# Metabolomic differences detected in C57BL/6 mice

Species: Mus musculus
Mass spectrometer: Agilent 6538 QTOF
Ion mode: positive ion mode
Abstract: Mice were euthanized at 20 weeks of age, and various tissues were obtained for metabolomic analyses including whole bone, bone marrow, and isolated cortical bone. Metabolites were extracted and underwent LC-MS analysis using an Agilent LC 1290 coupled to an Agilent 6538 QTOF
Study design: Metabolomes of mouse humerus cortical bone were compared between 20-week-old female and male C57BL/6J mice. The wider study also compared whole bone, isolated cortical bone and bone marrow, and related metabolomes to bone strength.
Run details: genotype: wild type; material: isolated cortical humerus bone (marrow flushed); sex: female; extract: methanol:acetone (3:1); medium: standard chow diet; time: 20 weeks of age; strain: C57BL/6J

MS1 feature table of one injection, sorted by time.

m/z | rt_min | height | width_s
249.904 | 22.03 | 4.4e3 | 23
562.789 | 22.03 | 1.8e3 | 12
392.833 | 22.03 | 1.8e3 | 11
362.897 | 22.03 | 1.7e3 | 18
477.811 | 22.03 | 1.5e3 | 12
647.768 | 22.03 | 1.4e3 | 12
334.879 | 22.05 | 5.4e3 | 19
335.872 | 22.05 | 3.8e3 | 20
419.855 | 22.05 | 2.5e3 | 14
505.829 | 22.05 | 2.2e3 | 10
504.836 | 22.05 | 1.6e3 | 19
590.801 | 22.05 | 1.6e3 | 12
480.811 | 22.05 | 1.5e3 | 8
453.786 | 22.05 | 1.4e3 | 19
368.811 | 22.05 | 1.4e3 | 15
337.870 | 22.05 | 1.3e3 | 10
244.866 | 22.05 | 1.3e3 | 29
420.853 | 22.07 | 2.5e3 | 14
307.858 | 22.07 | 2.5e3 | 12
310.855 | 22.07 | 2.5e3 | 20
362.890 | 22.07 | 2.3e3 | 10
283.833 | 22.07 | 1.8e3 | 20
133.072 | 22.07 | 1.8e3 | 14
395.830 | 22.07 | 1.7e3 | 10
252.893 | 22.07 | 1.4e3 | 15
225.875 | 22.07 | 1.3e3 | 26
277.917 | 22.09 | 2.8e3 | 15
705.573 | 22.09 | 2.0e3 | 68
563.787 | 22.09 | 1.8e3 | 14
173.076 | 22.09 | 1.7e3 | 10
167.917 | 22.09 | 1.5e3 | 16
250.900 | 22.12 | 4.0e3 | 16
308.853 | 22.12 | 3.6e3 | 18
192.941 | 22.12 | 3.6e3 | 19
223.878 | 22.12 | 3.2e3 | 19
186.907 | 22.12 | 2.8e3 | 65
281.839 | 22.12 | 2.1e3 | 20
393.833 | 22.12 | 2.1e3 | 18
478.807 | 22.12 | 1.8e3 | 19
161.101 | 22.14 | 3.5e3 | 16
338.337 | 22.14 | 2.0e3 | 37
189.134 | 22.14 | 1.7e3 | 37
158.070 | 22.16 | 2.6e3 | 18
318.884 | 22.16 | 1.6e3 | 18
174.143 | 22.18 | 4.0e3 | 23
165.922 | 22.18 | 3.4e3 | 18
158.066 | 22.18 | 2.8e3 | 16
116.106 | 22.18 | 2.0e3 | 12
260.925 | 22.18 | 1.9e3 | 16
180.147 | 22.18 | 1.9e3 | 20
286.829 | 22.18 | 1.4e3 | 19
264.850 | 22.18 | 1.4e3 | 30
269.860 | 22.21 | 1.5e3 | 20
151.117 | 22.23 | 2.7e3 | 10
165.135 | 22.23 | 1.9e3 | 22
386.873 | 22.23 | 1.4e3 | 25
563.812 | 22.23 | 1.4e3 | 46
264.850 | 22.23 | 1.4e3 | 30
343.216 | 22.23 | 1.3e3 | 10
590.835 | 22.23 | 1.3e3 | 26
161.106 | 22.25 | 2.5e3 | 14
116.102 | 22.25 | 2.4e3 | 23
153.116 | 22.28 | 3.1e3 | 14
438.187 | 22.28 | 2.7e3 | 22
175.118 | 22.28 | 2.5e3 | 22
453.157 | 22.28 | 2.1e3 | 30
176.062 | 22.28 | 1.8e3 | 12
242.840 | 22.28 | 1.5e3 | 22
329.188 | 22.28 | 1.4e3 | 10
303.135 | 22.30 | 1.8e3 | 71
726.802 | 22.30 | 1.5e3 | 35
419.271 | 22.30 | 1.3e3 | 11
289.155 | 22.32 | 3.4e3 | 29
206.890 | 22.32 | 3.4e3 | 46
259.108 | 22.32 | 2.8e3 | 57
447.894 | 22.32 | 2.5e3 | 10
233.906 | 22.32 | 2.3e3 | 35
369.258 | 22.32 | 2.0e3 | 16
172.089 | 22.32 | 1.7e3 | 37
355.279 | 22.32 | 1.7e3 | 59
359.236 | 22.32 | 1.3e3 | 15
311.923 | 22.34 | 2.0e3 | 57
301.895 | 22.34 | 1.8e3 | 31
193.159 | 22.34 | 1.3e3 | 30
437.867 | 22.37 | 3.4e3 | 46
295.147 | 22.37 | 2.6e3 | 29
208.886 | 22.37 | 2.1e3 | 49
319.145 | 22.37 | 1.6e3 | 42
260.942 | 22.37 | 1.5e3 | 59
163.125 | 22.37 | 1.3e3 | 20
162.992 | 22.39 | 3.8e3 | 23
379.913 | 22.39 | 2.7e3 | 49
709.810 | 22.39 | 1.8e3 | 10
631.802 | 22.39 | 1.4e3 | 8
310.303 | 22.39 | 1.4e3 | 20
658.817 | 22.39 | 1.3e3 | 38
550.620 | 22.41 | 4.7e3 | 49
198.125 | 22.41 | 4.0e3 | 30
175.952 | 22.41 | 2.7e3 | 45
324.322 | 22.41 | 1.4e3 | 22
